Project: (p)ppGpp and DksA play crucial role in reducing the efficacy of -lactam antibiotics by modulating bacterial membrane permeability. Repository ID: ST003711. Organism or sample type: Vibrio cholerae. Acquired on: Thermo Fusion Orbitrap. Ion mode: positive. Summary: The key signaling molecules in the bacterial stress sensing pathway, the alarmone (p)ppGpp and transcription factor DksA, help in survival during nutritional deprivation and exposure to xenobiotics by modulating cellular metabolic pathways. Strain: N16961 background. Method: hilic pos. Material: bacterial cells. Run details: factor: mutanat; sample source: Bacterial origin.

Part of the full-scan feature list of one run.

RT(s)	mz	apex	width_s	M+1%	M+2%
1102	283.2632	5.1e3	83	-	-
1102	386.6939	4.9e3	98	-	-
1104	264.2534	1.5e4	476	-	-
1104	217.1798	4.9e3	16	-	-
1104	315.2122	4.7e3	18	-	-
1106	470.5792	4.9e3	161	-	-
1108	136.0757	7.5e3	83	-	-
1108	185.1536	6.7e3	145	-	-
1108	466.1487	6.2e3	50	-	-
1108	426.6944	5.3e3	204	-	-
1108	185.1173	4.6e3	59	-	-
1110	466.1397	2.3e4	227	-	-
1110	175.1329	8.1e3	41	-	-
1110	172.1526	5.7e3	18	-	-
1110	104.0788	4.9e3	177	-	-
1111	195.1227	9.2e3	7	-	-
1111	125.0962	6.7e3	119	-	-
1111	306.2640	5.3e3	53	-	-
1113	217.1071	1.5e4	378	-	-
1113	348.3110	5.2e3	115	-	-
1113	175.1572	5.0e3	37	-	-
1113	248.2301	4.6e3	20	-	-
1115	153.0911	4.6e3	32	-	-
1117	269.2476	5.6e3	23	-	-
1117	177.0547	4.5e3	48	-	-
1118	218.0336	1.3e4	200	-	-
1118	271.2268	1.1e4	236	-	-
1118	372.3191	5.4e3	99	-	-
1120	485.0735	5.2e3	30	-	-
1124	350.7643	7.7e3	167	-	-
1124	169.1223	6.9e3	48	-	-
1125	447.1166	2.2e4	236	-	-
1125	255.2319	1.1e4	207	-	-
1125	207.1744	8.4e3	78	-	-
1125	429.0889	8.0e3	64	-	-
1127	195.1228	8.7e3	18	-	-
1127	298.2208	5.4e3	41	-	-
1129	217.0496	4.4e3	43	-	-
1134	122.0813	6.7e4	124	-	-
1134	215.1642	6.5e3	213	-	-
